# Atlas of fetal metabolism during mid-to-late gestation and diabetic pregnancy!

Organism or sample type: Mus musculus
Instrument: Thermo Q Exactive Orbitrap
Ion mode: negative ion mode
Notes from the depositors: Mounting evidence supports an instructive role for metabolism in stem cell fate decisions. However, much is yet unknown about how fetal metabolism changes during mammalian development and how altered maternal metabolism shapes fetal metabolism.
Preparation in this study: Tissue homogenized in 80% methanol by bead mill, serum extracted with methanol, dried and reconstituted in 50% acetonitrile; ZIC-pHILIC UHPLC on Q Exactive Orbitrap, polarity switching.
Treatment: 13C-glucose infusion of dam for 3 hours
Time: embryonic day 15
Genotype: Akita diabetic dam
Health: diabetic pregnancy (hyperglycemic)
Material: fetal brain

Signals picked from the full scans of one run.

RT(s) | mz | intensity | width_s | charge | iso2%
660 | 505.9437 | 1.1e4 | 17 | - | -
664 | 251.4678 | 1.4e5 | 28 | 2 | -
664 | 94.9911 | 6.6e4 | 27 | - | -
664 | 174.9449 | 6.6e4 | 127 | - | -
664 | 326.0582 | 4.3e4 | 17 | - | -
664 | 286.0659 | 4.2e4 | 17 | - | -
664 | 189.1227 | 4.1e4 | 21 | - | -
664 | 402.0529 | 3.1e4 | 17 | - | -
664 | 525.9232 | 1.7e4 | 25 | - | -
664 | 252.4668 | 1.4e4 | 24 | - | -
664 | 521.9529 | 1.2e4 | 17 | - | -
664 | 549.9348 | 1.2e4 | 87 | - | -
664 | 220.8978 | 1.2e4 | 80 | - | -
664 | 211.1045 | 1.1e4 | 14 | - | -
667 | 304.0589 | 8.1e4 | 21 | - | -
667 | 308.0553 | 6.3e4 | 118 | - | -
667 | 204.0312 | 2.1e4 | 28 | - | -
667 | 348.0398 | 1.6e4 | 14 | - | -
670 | 462.0634 | 2.0e5 | 21 | 1 | 10
670 | 230.5278 | 1.1e5 | 21 | 2 | -
670 | 78.9572 | 9.0e4 | 77 | - | -
670 | 182.9860 | 5.8e4 | 21 | - | -
670 | 248.0216 | 3.9e4 | 32 | - | -
670 | 484.0455 | 3.5e4 | 17 | - | -
670 | 190.9808 | 1.6e4 | 34 | - | -
670 | 305.0454 | 1.3e4 | 21 | - | -
670 | 370.0176 | 1.3e4 | 17 | - | -
670 | 237.9868 | 9.5e3 | 45 | - | -
674 | 422.0845 | 1.3e5 | 21 | 1 | -
674 | 131.0806 | 1.3e5 | 24 | - | -
674 | 116.9810 | 2.9e4 | 24 | - | -
674 | 251.0394 | 2.0e4 | 24 | - | -
674 | 238.9085 | 2.0e4 | 91 | - | -
674 | 432.9676 | 1.9e4 | 18 | - | -
674 | 368.9966 | 1.7e4 | 28 | - | -
674 | 167.9422 | 1.4e4 | 94 | - | -
674 | 189.0714 | 1.3e4 | 21 | - | -
674 | 127.0381 | 9.7e3 | 52 | - | -
678 | 216.9264 | 4.2e4 | 114 | - | -
678 | 386.0308 | 2.8e4 | 21 | - | -
678 | 190.9861 | 2.4e4 | 25 | - | -
678 | 464.0942 | 1.5e4 | 14 | - | -
678 | 161.0069 | 1.2e4 | 35 | - | -
681 | 158.9420 | 8.0e4 | 94 | - | -
681 | 159.8919 | 3.4e4 | 28 | - | -
681 | 158.8910 | 1.8e4 | 32 | - | -
685 | 238.8682 | 1.8e5 | 28 | - | -
685 | 237.8692 | 1.7e5 | 28 | - | -
685 | 234.8702 | 1.5e5 | 28 | - | -
685 | 239.8695 | 1.0e5 | 28 | - | -
685 | 242.8709 | 9.9e4 | 28 | - | -
685 | 236.8685 | 9.5e4 | 28 | - | -
685 | 182.9553 | 6.2e4 | 45 | - | -
685 | 162.8913 | 6.2e4 | 28 | - | -
685 | 160.8906 | 4.0e4 | 25 | - | -
685 | 156.8928 | 3.4e4 | 28 | - | -
685 | 318.8458 | 3.1e4 | 24 | - | -
685 | 152.9250 | 2.8e4 | 114 | - | -
685 | 316.8451 | 2.3e4 | 24 | - | -
685 | 315.8460 | 2.2e4 | 24 | - | -
685 | 161.8919 | 2.2e4 | 28 | - | -
685 | 164.8934 | 2.1e4 | 32 | - | -
685 | 312.8470 | 2.1e4 | 21 | - | -
685 | 317.8460 | 1.5e4 | 21 | - | -
685 | 320.8483 | 1.4e4 | 14 | - | -
685 | 314.8454 | 1.4e4 | 24 | - | -
685 | 320.9756 | 1.1e4 | 14 | - | -
685 | 262.8509 | 1.0e4 | 21 | - | -
688 | 182.9369 | 5.8e4 | 18 | - | -
688 | 302.0496 | 3.2e4 | 17 | - | -
688 | 196.9267 | 2.6e4 | 90 | - | -
688 | 260.8904 | 1.7e4 | 80 | - | -
688 | 252.9225 | 1.6e4 | 104 | - | -
688 | 241.8683 | 1.4e4 | 21 | - | -
688 | 184.9357 | 1.3e4 | 38 | - | -
688 | 313.0019 | 1.0e4 | 59 | - | -
688 | 296.0061 | 9.7e3 | 45 | - | -
692 | 404.1282 | 1.4e4 | 14 | - | -
692 | 184.9421 | 1.0e4 | 14 | - | -
695 | 497.0618 | 6.2e4 | 18 | - | -
695 | 218.0287 | 4.8e4 | 17 | - | -
695 | 601.0060 | 4.7e4 | 21 | 1 | -
695 | 235.9516 | 3.0e4 | 76 | - | -
695 | 289.0079 | 2.3e4 | 14 | - | -
695 | 187.1183 | 2.0e4 | 24 | - | -
695 | 382.9498 | 1.8e4 | 49 | - | -
695 | 237.0896 | 1.7e4 | 475 | - | -
695 | 622.9885 | 1.7e4 | 18 | - | -
702 | 521.9793 | 1.6e5 | 31 | 1 | 6
702 | 543.9473 | 1.2e5 | 31 | 1 | 19
702 | 159.1118 | 7.9e4 | 28 | - | -
702 | 271.4710 | 5.5e4 | 28 | 2 | -
702 | 199.1042 | 2.1e4 | 21 | - | -
702 | 279.0708 | 2.0e4 | 24 | - | -
702 | 145.0122 | 1.1e4 | 56 | - | -
702 | 166.0291 | 1.1e4 | 134 | - | -
702 | 217.1023 | 1.0e4 | 14 | - | -
702 | 243.0944 | 1.0e4 | 14 | - | -
706 | 565.9282 | 2.0e4 | 31 | - | -
706 | 265.0762 | 1.1e4 | 14 | - | -
706 | 301.0526 | 1.0e4 | 21 | - | -
709 | 136.9601 | 4.4e4 | 124 | - | -
709 | 192.9175 | 3.1e4 | 94 | - | -
709 | 171.0278 | 1.7e4 | 17 | - | -
709 | 258.8898 | 1.6e4 | 80 | - | -
713 | 136.9476 | 3.9e4 | 94 | - | -
713 | 273.8892 | 2.8e4 | 45 | - | -
713 | 116.9403 | 2.7e4 | 42 | - | -
713 | 116.9221 | 1.6e4 | 24 | - | -
713 | 134.8927 | 1.4e4 | 71 | - | -
713 | 195.9115 | 1.2e4 | 38 | - | -
713 | 242.9120 | 1.1e4 | 70 | - | -
713 | 328.8763 | 9.5e3 | 49 | - | -
716 | 290.8918 | 3.2e4 | 45 | - | -
716 | 286.0111 | 3.1e4 | 101 | - | -
716 | 350.8580 | 2.4e4 | 45 | - | -
716 | 156.9190 | 2.2e4 | 39 | - | -
716 | 196.8930 | 2.2e4 | 62 | - | -
716 | 274.8786 | 2.1e4 | 45 | - | -
716 | 264.9064 | 2.0e4 | 77 | - | -
716 | 307.9931 | 1.7e4 | 80 | - | -
716 | 148.9598 | 1.7e4 | 63 | - | -
716 | 194.9127 | 1.2e4 | 17 | - | -
716 | 141.9643 | 1.2e4 | 70 | - | -
716 | 134.9235 | 1.0e4 | 73 | - | -
716 | 152.9691 | 1.0e4 | 56 | - | -
716 | 310.8754 | 9.8e3 | 32 | - | -
719 | 323.1436 | 9.1e4 | 28 | 1 | -
719 | 206.0447 | 8.1e4 | 94 | - | -
719 | 290.0272 | 3.1e4 | 66 | - | -
719 | 99.9238 | 2.9e4 | 55 | - | -
719 | 272.0168 | 2.1e4 | 84 | - | -
719 | 220.9343 | 1.9e4 | 90 | - | -
719 | 345.1254 | 1.8e4 | 24 | - | -
719 | 240.8880 | 1.3e4 | 87 | - | -
719 | 172.9746 | 1.3e4 | 66 | - | -
719 | 200.9400 | 1.2e4 | 77 | - | -
719 | 328.0140 | 1.2e4 | 38 | - | -
719 | 154.9577 | 1.2e4 | 83 | - | -
719 | 189.9566 | 1.2e4 | 56 | - | -
719 | 300.9012 | 1.1e4 | 70 | - | -
719 | 485.1948 | 9.4e3 | 17 | - | -
723 | 272.8814 | 2.2e5 | 48 | - | -
723 | 143.9136 | 1.7e5 | 55 | - | -
723 | 122.9656 | 1.5e5 | 90 | - | -
723 | 114.9321 | 1.2e5 | 45 | - | -
723 | 188.9373 | 1.0e5 | 77 | - | -
723 | 192.9094 | 1.0e5 | 48 | - | -
723 | 184.9658 | 8.8e4 | 114 | - | -
723 | 196.9014 | 7.1e4 | 45 | - | -
723 | 118.9249 | 7.0e4 | 45 | - | -
723 | 140.9761 | 6.8e4 | 80 | - | -
723 | 222.9132 | 4.8e4 | 73 | - | -
723 | 166.9553 | 4.7e4 | 97 | - | -
723 | 246.9280 | 4.5e4 | 56 | - | -
723 | 328.9226 | 3.7e4 | 66 | - | -
723 | 254.9173 | 2.9e4 | 73 | - | -
723 | 138.9085 | 2.7e4 | 42 | - | -
723 | 312.0090 | 2.5e4 | 73 | - | -
723 | 268.0693 | 2.5e4 | 73 | - | -
723 | 134.9710 | 2.4e4 | 73 | - | -
723 | 194.9501 | 1.9e4 | 56 | - | -
723 | 298.9114 | 1.9e4 | 80 | - | -
723 | 244.9039 | 1.8e4 | 70 | - | -
723 | 216.8519 | 1.6e4 | 45 | - | -
723 | 215.0454 | 1.5e4 | 91 | - | -
723 | 116.9300 | 1.5e4 | 32 | - | -
723 | 282.9044 | 1.4e4 | 60 | - | -
723 | 142.9611 | 1.4e4 | 80 | - | -
723 | 182.9411 | 1.3e4 | 25 | - | -
723 | 194.9128 | 1.3e4 | 14 | - | -
723 | 290.0147 | 1.2e4 | 56 | - | -
723 | 280.9029 | 1.2e4 | 56 | - | -
723 | 214.9375 | 1.0e4 | 70 | - | -
723 | 238.9466 | 1.0e4 | 21 | - | -
723 | 368.8683 | 9.9e3 | 24 | - | -
723 | 316.0425 | 9.7e3 | 28 | - | -
723 | 134.9835 | 9.5e3 | 32 | - | -
726 | 156.9410 | 1.0e5 | 84 | - | -
726 | 140.9635 | 9.4e4 | 80 | - | -
726 | 180.9561 | 6.6e4 | 70 | 1 | -
726 | 250.0348 | 6.2e4 | 97 | - | -
726 | 228.9299 | 5.8e4 | 73 | - | -
726 | 224.9137 | 5.8e4 | 87 | - | -
726 | 273.8812 | 4.7e4 | 45 | - | -
726 | 176.9401 | 4.7e4 | 84 | - | -
726 | 204.9112 | 4.4e4 | 77 | - | -
726 | 206.9478 | 4.0e4 | 80 | - | -
726 | 116.9133 | 2.8e4 | 32 | - | -
726 | 158.9740 | 2.0e4 | 77 | - | -
726 | 194.8745 | 1.8e4 | 42 | - | -
726 | 162.9585 | 1.8e4 | 21 | - | -
726 | 276.9301 | 1.7e4 | 73 | - | -
726 | 132.9823 | 1.7e4 | 70 | - | -
726 | 116.9224 | 1.7e4 | 28 | - | -
726 | 144.9138 | 1.7e4 | 48 | - | -
726 | 174.9158 | 1.7e4 | 97 | - | -
726 | 312.9000 | 1.7e4 | 49 | - | -
726 | 294.9018 | 1.5e4 | 63 | - | -
726 | 314.8839 | 1.5e4 | 70 | - | -
